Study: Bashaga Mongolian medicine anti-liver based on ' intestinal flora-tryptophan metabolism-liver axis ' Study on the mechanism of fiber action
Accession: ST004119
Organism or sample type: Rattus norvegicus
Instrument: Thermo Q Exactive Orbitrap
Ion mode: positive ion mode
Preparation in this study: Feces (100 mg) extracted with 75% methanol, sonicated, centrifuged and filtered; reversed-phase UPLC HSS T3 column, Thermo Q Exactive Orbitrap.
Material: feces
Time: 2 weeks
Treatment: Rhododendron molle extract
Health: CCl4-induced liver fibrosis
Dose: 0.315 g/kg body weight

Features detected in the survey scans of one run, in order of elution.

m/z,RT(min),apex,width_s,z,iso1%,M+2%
315.2318,4.61,8.1e5,11,-,-,-
309.2571,4.61,8.1e5,9,-,-,-
519.3315,4.61,8.0e5,13,-,-,-
193.1223,4.61,7.9e5,13,-,-,-
135.1169,4.61,7.8e5,17,-,-,-
121.1015,4.61,7.2e5,11,-,-,-
123.0442,4.61,6.9e5,13,-,-,-
926.7174,4.61,6.8e5,9,-,-,-
119.0858,4.61,6.7e5,13,-,-,-
410.4100,4.61,6.5e5,11,-,-,-
259.1690,4.61,6.5e5,13,-,-,-
503.2992,4.61,6.4e5,52,-,-,-
175.1482,4.61,6.1e5,26,-,-,-
277.6755,4.61,6.0e5,11,-,-,-
267.1588,4.61,5.9e5,9,-,-,-
299.2005,4.61,5.8e5,15,-,-,-
234.6133,4.61,5.8e5,11,-,-,-
165.1274,4.61,5.6e5,13,-,-,-
407.2941,4.61,5.5e5,24,-,-,-
439.2840,4.61,5.4e5,60,-,-,-
243.6187,4.61,5.4e5,11,-,-,-
325.2003,4.61,5.4e5,17,-,-,-
439.3568,4.61,5.3e5,30,-,-,-
593.3321,4.61,5.3e5,19,-,-,-
227.1793,4.61,5.1e5,9,-,-,-
261.1847,4.61,4.7e5,13,-,-,-
157.1012,4.61,4.7e5,15,-,-,-
277.1798,4.61,4.6e5,26,-,-,-
563.3551,4.61,4.6e5,52,-,-,-
191.1431,4.61,4.3e5,71,-,-,-
133.0649,4.61,4.3e5,26,-,-,-
419.2789,4.61,4.2e5,24,-,-,-
515.2988,4.61,4.2e5,28,-,-,-
215.1794,4.61,4.0e5,15,-,-,-
231.1744,4.61,4.0e5,28,-,-,-
217.1587,4.61,4.0e5,19,-,-,-
543.3294,4.61,3.9e5,11,-,-,-
459.2726,4.61,3.6e5,32,-,-,-
489.2838,4.61,3.4e5,24,-,-,-
229.1586,4.61,3.4e5,47,-,-,-
529.3140,4.61,2.6e5,39,-,-,-
443.3154,4.65,2.5e6,15,1,28,-
425.3047,4.65,1.9e6,15,1,27,-
429.1178,4.65,1.8e6,9,-,-,-
469.2948,4.65,1.7e6,11,2,49,-
277.1432,4.65,1.5e6,11,-,-,-
453.3358,4.65,1.1e6,15,-,-,-
484.3628,4.65,1.0e6,9,-,-,-
486.3291,4.65,1.0e6,19,-,-,-
247.1691,4.65,9.2e5,13,-,-,-
441.2999,4.65,9.1e5,80,-,-,-
337.2372,4.65,9.0e5,67,1,21,-
485.2890,4.65,7.2e5,24,-,-,-
395.2409,4.65,6.4e5,15,-,-,-
325.2522,4.65,6.3e5,13,-,-,-
264.1317,4.65,6.3e5,9,-,-,-
201.1637,4.65,5.7e5,13,-,-,-
301.2161,4.65,5.6e5,50,-,-,-
547.3601,4.65,5.5e5,60,-,-,-
504.2402,4.65,5.3e5,13,-,-,-
427.3526,4.65,5.3e5,9,-,-,-
299.1274,4.65,5.2e5,13,-,-,-
105.0703,4.65,5.2e5,11,-,-,-
255.1266,4.65,5.0e5,11,-,-,-
117.0701,4.65,4.5e5,17,-,-,-
619.3116,4.65,4.4e5,11,-,-,-
329.2105,4.65,4.3e5,17,-,-,-
143.0855,4.65,4.2e5,11,-,-,-
501.2838,4.65,4.1e5,32,-,-,-
221.1171,4.65,4.0e5,13,-,-,-
179.1430,4.65,3.8e5,22,-,-,-
125.0963,4.65,2.4e5,35,-,-,-
383.2943,4.65,2.3e5,22,-,-,-
513.3190,4.65,2.0e5,9,-,-,-
403.3528,4.69,2.3e6,6,-,-,-
347.2215,4.69,1.8e6,11,-,-,-
318.3000,4.69,1.7e6,9,-,-,-
503.3363,4.69,1.5e6,13,1,33,-
471.3469,4.69,1.0e6,32,-,-,-
427.2667,4.69,7.9e5,11,-,-,-
365.2318,4.69,6.2e5,13,-,-,-
295.6483,4.69,5.1e5,17,-,-,-
496.3087,4.69,3.8e5,9,-,-,-
375.2530,4.69,2.6e5,50,-,-,-
515.3350,4.69,1.9e5,22,-,-,-
177.0547,4.72,2.3e6,13,-,-,-
250.1119,4.72,1.5e6,6,-,-,-
461.2997,4.72,1.2e6,9,1,40,-
411.3254,4.72,1.2e6,15,1,31,-
505.3152,4.72,9.6e5,17,-,-,-
356.2953,4.72,6.3e5,9,-,-,-
442.2796,4.72,6.0e5,17,-,-,-
403.2843,4.72,4.4e5,26,-,-,-
460.3140,4.72,3.5e5,28,-,-,-
200.2468,4.72,3.4e5,17,-,-,-
307.1903,4.72,3.3e5,43,-,-,-
399.2891,4.72,3.0e5,13,-,-,-
660.3777,4.72,2.6e5,9,-,-,-
441.3363,4.76,2.4e6,28,1,35,-
261.1484,4.76,2.0e6,9,-,-,-
253.2161,4.76,1.7e6,7,-,-,-
459.3468,4.76,1.5e6,24,1,28,-
235.2056,4.76,1.1e6,7,-,-,-
298.2740,4.76,1.0e6,7,-,-,-
271.2266,4.76,7.1e5,7,-,-,-
151.0754,4.76,6.5e5,9,-,-,-
217.1951,4.76,5.8e5,11,-,-,-
494.3471,4.76,5.0e5,7,-,-,-
482.3472,4.76,3.4e5,11,-,-,-
412.2691,4.76,3.2e5,17,-,-,-
200.2274,4.76,3.0e5,33,-,-,-
401.1593,4.76,2.9e5,11,-,-,-
487.3419,4.79,1.8e6,13,1,33,-
185.1537,4.79,1.8e6,9,-,-,-
149.1326,4.79,1.6e6,11,-,-,-
355.2947,4.79,1.5e6,9,-,-,-
421.3068,4.79,1.2e6,15,1,34,-
373.3053,4.79,1.1e6,11,-,-,-
326.1048,4.79,1.0e6,9,-,-,-
359.2581,4.79,3.4e5,15,-,-,-
513.3628,4.79,3.3e5,9,-,-,-
146.9804,4.79,2.1e5,48,-,-,-
673.2891,4.83,1.7e6,11,1,39,-
451.3201,4.83,1.3e6,13,1,31,-
227.1640,4.83,8.8e5,11,-,-,-
538.3528,4.83,7.0e5,15,-,-,-
303.1702,4.83,6.7e5,11,-,-,-
377.2313,4.83,4.1e5,35,-,-,-
283.2419,4.83,3.4e5,9,-,-,-
361.2846,4.87,2.3e6,11,1,21,-
255.2106,4.87,1.4e6,11,-,-,-
315.2529,4.87,1.1e6,15,-,-,-
258.2426,4.87,1.0e6,13,-,-,-
530.3898,4.87,9.6e5,13,-,-,-
333.2633,4.87,9.4e5,15,-,-,-
425.2742,4.87,7.6e5,9,-,-,-
311.2366,4.87,6.9e5,11,-,-,-
464.3200,4.87,5.6e5,9,-,-,-
349.3211,4.87,5.0e5,11,-,-,-
323.1828,4.87,4.9e5,7,-,-,-
401.3376,4.87,3.8e5,9,-,-,-
261.2211,4.87,3.7e5,13,-,-,-
446.3089,4.87,3.3e5,9,-,-,-
325.2734,4.87,3.2e5,17,-,-,-
307.2630,4.87,3.2e5,24,-,-,-
237.1848,4.87,3.1e5,9,-,-,-
213.1484,4.87,2.9e5,11,-,-,-
655.2752,4.87,2.5e5,13,-,-,-
412.2927,4.87,2.2e5,15,-,-,-
244.2270,4.87,2.1e5,41,-,-,-
455.3517,4.90,1.8e6,9,1,31,-
480.3145,4.90,1.4e6,9,1,24,-
473.3622,4.90,1.2e6,9,-,-,-
437.3412,4.90,1.1e6,11,-,-,-
517.3150,4.90,1.0e6,11,1,32,-
556.3630,4.90,6.8e5,13,-,-,-
265.1509,4.90,4.0e5,9,-,-,-
597.3553,4.90,2.9e5,20,-,-,-
471.2746,4.90,2.2e5,30,-,-,-
211.1327,4.90,2.0e5,22,-,-,-
285.6642,4.94,2.0e6,11,-,-,-
431.2774,4.94,1.1e6,11,-,-,-
409.3098,4.94,6.4e5,48,1,36,-
271.1151,4.94,4.0e5,9,-,-,-
363.2162,4.94,4.0e5,13,-,-,-
417.2999,4.94,2.6e5,24,-,-,-
427.2456,4.94,2.5e5,22,-,-,-
435.3469,4.94,2.2e5,13,-,-,-
525.3537,4.94,1.9e5,9,-,-,-
427.3207,4.97,1.7e6,13,1,29,-
460.3270,4.97,4.1e5,15,-,-,-
630.3325,4.97,2.9e5,15,-,-,-
263.1641,4.97,2.7e5,37,-,-,-
257.1898,4.97,2.1e5,9,-,-,-
276.2039,4.97,2.0e5,11,-,-,-
591.2200,4.97,1.8e5,9,-,-,-
114.0917,5.01,1.4e6,78,-,-,-
383.3267,5.01,7.2e5,11,-,-,-
339.2527,5.01,1.9e5,28,-,-,-
409.3446,5.01,1.8e5,26,-,-,-
385.3424,5.05,1.0e6,11,-,-,-
288.2896,5.05,7.9e5,17,-,-,-
544.3690,5.05,6.5e5,15,-,-,-
163.0390,5.05,6.5e5,9,-,-,-
399.2894,5.05,2.7e5,17,-,-,-
413.2685,5.05,2.4e5,26,-,-,-
433.2957,5.05,2.1e5,11,-,-,-
331.1900,5.05,1.9e5,11,-,-,-
723.3765,5.05,1.9e5,13,-,-,-
269.2110,5.08,1.8e6,9,-,-,-
251.2005,5.08,1.7e6,9,-,-,-
378.3113,5.08,1.7e6,9,-,-,-
363.2528,5.08,9.0e5,9,-,-,-
456.2804,5.08,8.3e5,13,-,-,-
389.1957,5.08,7.2e5,9,-,-,-
287.2215,5.08,6.3e5,9,-,-,-
345.2422,5.08,4.4e5,11,-,-,-
158.9614,5.08,3.5e5,52,-,-,-
233.1899,5.08,2.7e5,26,-,-,-
461.2353,5.08,2.7e5,11,-,-,-
